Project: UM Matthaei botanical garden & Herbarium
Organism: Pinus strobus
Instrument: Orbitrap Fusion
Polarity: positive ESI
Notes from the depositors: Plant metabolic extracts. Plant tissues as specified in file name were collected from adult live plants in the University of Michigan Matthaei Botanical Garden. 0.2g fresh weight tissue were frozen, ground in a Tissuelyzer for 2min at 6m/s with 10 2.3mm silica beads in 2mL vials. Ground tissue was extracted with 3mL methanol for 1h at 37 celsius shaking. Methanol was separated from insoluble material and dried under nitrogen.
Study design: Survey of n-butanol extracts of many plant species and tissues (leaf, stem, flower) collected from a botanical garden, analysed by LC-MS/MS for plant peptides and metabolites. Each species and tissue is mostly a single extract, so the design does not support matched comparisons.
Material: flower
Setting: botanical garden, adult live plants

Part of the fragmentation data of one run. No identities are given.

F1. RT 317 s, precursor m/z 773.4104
407.2040 = 9574
405.1872 = 9999
391.2081 = 8983
389.1936 = 2551
387.1771 = 1409
373.1985 = 2041
371.1834 = 953
270.8803 = 338

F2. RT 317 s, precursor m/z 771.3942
771.3927 = 1682
746.1445 = 558
407.2038 = 2153
405.1884 = 9999
403.1710 = 8236
391.2087 = 6874
389.1931 = 6000
387.1777 = 1509
373.1996 = 1621
371.1833 = 835
334.2018 = 949
334.1658 = 716

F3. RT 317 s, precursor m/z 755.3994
391.2086 = 5214
389.1931 = 9999
387.1776 = 4538
373.1978 = 1164
371.1823 = 1605
369.1670 = 325

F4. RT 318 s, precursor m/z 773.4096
407.2039 = 8969
405.1877 = 5278
391.2087 = 4091
390.1993 = 948
389.1933 = 9999
387.1776 = 349
373.1973 = 684
372.1907 = 467
371.1825 = 923
313.1419 = 426
221.0779 = 380

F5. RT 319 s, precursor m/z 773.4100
747.2336 = 370
407.2039 = 9999
405.1873 = 3767
391.2089 = 2102
389.1931 = 4323
387.1767 = 513
371.1833 = 389

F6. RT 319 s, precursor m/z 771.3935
771.3911 = 1185
746.1802 = 403
407.2041 = 2123
405.1872 = 9999
403.1716 = 3755
391.2078 = 3203
389.1931 = 6396
387.1790 = 1577
371.1812 = 313
334.1541 = 482
334.1099 = 409

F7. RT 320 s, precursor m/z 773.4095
407.2037 = 7895
405.1881 = 9999
391.2086 = 6030
389.1940 = 1786
387.1776 = 788

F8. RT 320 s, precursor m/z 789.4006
747.6462 = 521
678.6156 = 481
423.1960 = 1238
421.1783 = 9999
407.2046 = 5522
405.1888 = 3484
391.2092 = 4699
389.1937 = 600
343.1879 = 1897
132.0762 = 405
101.9130 = 401
61.0646 = 334

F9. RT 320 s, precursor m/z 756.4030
746.2086 = 1056
700.3193 = 652
408.2055 = 724
406.1909 = 1885
405.1860 = 1207
392.2113 = 9999
391.2088 = 9184
390.1968 = 8070
389.1931 = 8578
388.1796 = 6962
387.1771 = 6948
386.1689 = 1040
379.1977 = 648
374.2017 = 806
360.0113 = 579
334.2340 = 645
334.1986 = 1229
334.1621 = 889
331.1160 = 540
275.1639 = 920
261.1069 = 562
112.8586 = 465

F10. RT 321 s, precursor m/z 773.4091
773.3984 = 963
423.1980 = 383
407.2040 = 8280
405.1874 = 9999
391.2087 = 6415
389.1938 = 1920

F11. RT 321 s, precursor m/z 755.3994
755.3951 = 701
407.2044 = 360
405.1872 = 1389
391.2085 = 4707
389.1931 = 9999
387.1775 = 2932
373.2007 = 466
371.1820 = 484

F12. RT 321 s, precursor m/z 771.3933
771.3882 = 1789
421.1818 = 687
407.2035 = 3576
407.1548 = 304
405.1868 = 9999
403.1714 = 3967
391.2096 = 2842
389.1927 = 4062
387.1781 = 1192
386.1624 = 345

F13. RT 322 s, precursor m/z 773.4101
746.2468 = 631
712.3697 = 549
549.9872 = 666
524.1714 = 582
407.2030 = 9999
406.1904 = 679
405.1865 = 6181
391.2090 = 3676
389.1937 = 4973
371.1815 = 566
342.8447 = 524
334.2009 = 828
334.1643 = 1385
299.2021 = 451
271.0836 = 504
84.1081 = 487
82.9045 = 455

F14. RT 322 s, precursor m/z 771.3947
746.1716 = 870
494.1169 = 609
422.0689 = 611
407.2049 = 1693
405.1880 = 9999
403.1715 = 1999
391.2078 = 1514
389.1929 = 6357
387.1793 = 1412
371.1799 = 679
334.1955 = 1653
334.1556 = 934
292.8114 = 566
262.7431 = 569
188.1002 = 535
135.8751 = 444
115.0453 = 545
97.0112 = 464
82.9073 = 431

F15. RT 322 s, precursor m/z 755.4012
746.2067 = 412
407.2051 = 373
405.1869 = 452
403.1708 = 447
391.2097 = 2036
389.1930 = 9999
387.1768 = 1913
373.1969 = 969
371.1822 = 1850
334.1873 = 980
334.1495 = 511
82.9126 = 300

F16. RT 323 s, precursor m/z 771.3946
557.3757 = 651
549.9146 = 767
407.2048 = 1587
405.1871 = 8066
403.1722 = 9999
391.2090 = 5629
389.1928 = 3925
387.1765 = 767
373.1973 = 1871
334.2151 = 1063
334.1773 = 1500
297.1786 = 632
140.1393 = 534
102.8524 = 564
68.9779 = 477

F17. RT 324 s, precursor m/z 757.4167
757.4056 = 1171
405.1863 = 482
391.2089 = 9721
389.1931 = 9999
388.1809 = 307
373.2010 = 589
371.1829 = 519
334.1966 = 491

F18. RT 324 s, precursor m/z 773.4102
746.0776 = 714
710.8124 = 656
549.9922 = 562
421.1789 = 699
407.2072 = 2688
405.2338 = 752
405.1872 = 9999
391.2090 = 5942
389.1911 = 1365
373.1965 = 785
334.1955 = 1820
334.1543 = 1056
253.9307 = 463
253.9044 = 482
188.0229 = 563
137.8834 = 406
114.1423 = 411
82.8994 = 487

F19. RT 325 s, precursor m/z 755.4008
407.2040 = 307
405.1868 = 378
391.2090 = 9999
391.1597 = 535
389.1930 = 5302
388.1803 = 321
387.1775 = 6576
371.1837 = 746

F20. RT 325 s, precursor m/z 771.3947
746.2375 = 1241
423.1977 = 1476
407.2048 = 2788
405.1874 = 5888
403.1717 = 7729
391.2085 = 9999
389.1921 = 4843
387.1772 = 4404
382.1572 = 683
347.3264 = 755
335.3293 = 684
334.2211 = 1000
334.1831 = 2007
88.8858 = 589
82.9165 = 567
82.9122 = 570
66.9225 = 537
56.9744 = 554

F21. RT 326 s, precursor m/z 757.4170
757.4056 = 1659
405.1875 = 1141
391.2087 = 9999
390.1973 = 392
389.1933 = 8764
387.1760 = 341
375.2148 = 558
375.1743 = 350
371.1835 = 763

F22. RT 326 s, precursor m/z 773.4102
746.3145 = 771
746.1912 = 871
666.6016 = 581
532.8698 = 651
510.8978 = 633
510.1039 = 547
470.0221 = 568
423.1978 = 1493
407.2025 = 2881
406.1905 = 573
405.1870 = 7260
391.2096 = 9999
391.1617 = 500
389.1935 = 5654
387.1749 = 587
334.2647 = 527
334.2148 = 1608
334.1768 = 1019
271.1232 = 616
98.8915 = 492
82.9143 = 525

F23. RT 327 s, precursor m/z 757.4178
746.2755 = 723
684.2640 = 585
607.0247 = 638
405.1885 = 1182
393.1909 = 746
391.2085 = 8915
390.1926 = 603
389.1929 = 9999
375.1759 = 555
371.1830 = 2236
334.1906 = 1561
333.6527 = 553
137.0971 = 485
82.9161 = 756
57.8910 = 428

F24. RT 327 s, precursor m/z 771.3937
746.1467 = 941
423.1977 = 1887
412.1792 = 612
407.2048 = 986
405.1877 = 9999
403.1719 = 1479
391.2090 = 2220
389.1934 = 8544
387.1771 = 1617
371.1836 = 3693
359.1816 = 871
334.2208 = 1059
334.1809 = 1474
309.6713 = 575
262.0126 = 642
242.8308 = 708
197.1922 = 729
104.1176 = 530
82.9055 = 643
56.0773 = 524

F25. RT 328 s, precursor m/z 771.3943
746.0789 = 1077
407.2006 = 1105
405.1876 = 9999
403.1720 = 4414
391.2088 = 4021
389.1934 = 3891
387.1781 = 1118
371.1829 = 1143
359.1828 = 1523
334.2630 = 648
334.2102 = 1606
82.8983 = 539

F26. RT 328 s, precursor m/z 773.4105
746.2238 = 416
407.2050 = 1966
405.1877 = 9999
391.2089 = 5820
389.1923 = 1047
387.1775 = 411
335.3015 = 374
334.2203 = 818

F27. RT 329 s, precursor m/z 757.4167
405.1870 = 1499
391.2088 = 9999
389.1941 = 2854
373.1969 = 338
334.2115 = 561

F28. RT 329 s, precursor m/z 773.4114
510.8691 = 645
421.1835 = 562
407.2056 = 3991
406.1929 = 728
405.1877 = 9999
391.2092 = 5366
389.1927 = 1754
387.1794 = 839
373.1988 = 1022
242.8605 = 472
219.8997 = 561
98.0628 = 442
93.8881 = 420
74.9034 = 467

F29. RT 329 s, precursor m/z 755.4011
746.3293 = 518
558.8339 = 466
550.1824 = 460
421.2809 = 416
405.1898 = 879
391.2090 = 8500
389.1949 = 5107
387.1773 = 9999
373.2016 = 2593
371.1809 = 976
334.2150 = 1537
334.1764 = 881
314.9958 = 422
309.1813 = 547
219.9250 = 381
177.9343 = 400
120.1185 = 389
62.8983 = 335

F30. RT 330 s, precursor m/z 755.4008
407.2043 = 1377
405.1870 = 540
391.2088 = 6742
391.1599 = 415
389.1935 = 5014
389.1495 = 344
388.1820 = 423
387.1772 = 9999
373.1985 = 4650
371.1821 = 699
355.1877 = 312

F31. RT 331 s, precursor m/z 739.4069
550.1028 = 627
543.0519 = 444
391.2100 = 9999
390.1955 = 866
389.1941 = 2308
387.1780 = 945
386.2108 = 471
375.1799 = 535
373.1991 = 5869
373.1635 = 581
372.1819 = 671
371.1832 = 6230
355.1869 = 605
353.1711 = 1572
334.2190 = 1493
334.1847 = 409
172.0863 = 407
152.9055 = 384
104.9021 = 344
82.9252 = 499

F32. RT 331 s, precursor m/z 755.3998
407.2042 = 2278
405.1885 = 717
391.2093 = 901
389.1933 = 9999
387.1764 = 1859
373.1990 = 954
371.1826 = 4426
327.1918 = 315

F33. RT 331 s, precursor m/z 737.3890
389.1934 = 5488
387.1789 = 351
371.1825 = 9999
353.1724 = 2064

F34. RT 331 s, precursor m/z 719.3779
719.3740 = 353
670.4980 = 387
389.1951 = 523
371.1826 = 9999
371.1362 = 563
353.1720 = 2968
334.2786 = 317
334.2257 = 1048
334.1855 = 602
82.9103 = 350

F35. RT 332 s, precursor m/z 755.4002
746.3057 = 309
407.2055 = 955
391.2106 = 1036
389.1932 = 9999
387.1754 = 900
371.1817 = 2417
334.2169 = 555

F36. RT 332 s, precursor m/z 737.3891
389.1927 = 9999
389.1429 = 472
387.1765 = 1457
373.1961 = 723
371.1829 = 9745
353.1733 = 580
334.2259 = 1356
334.1840 = 796
271.1404 = 482
82.9220 = 353

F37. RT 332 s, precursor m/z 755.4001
391.2088 = 1373
389.1930 = 9999
387.1780 = 1053
371.1832 = 798
334.2150 = 352

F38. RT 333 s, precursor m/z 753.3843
753.3839 = 1077
405.1871 = 406
403.1697 = 330
391.2072 = 345
389.1930 = 9999
387.1774 = 7548
371.1829 = 955

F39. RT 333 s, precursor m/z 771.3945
746.3525 = 1164
670.4937 = 908
477.4475 = 654
422.2003 = 911
407.2050 = 2046
405.1880 = 9066
403.1703 = 1608
391.2080 = 3676
389.1935 = 9999
387.1765 = 2656
371.1829 = 1040
334.2444 = 1787
334.2024 = 1565
288.7887 = 601
231.0505 = 670
82.9244 = 627

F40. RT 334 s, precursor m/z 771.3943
407.2033 = 974
405.1874 = 9999
403.1721 = 845
391.2076 = 758
389.1927 = 3925
387.1776 = 2041
347.1453 = 350
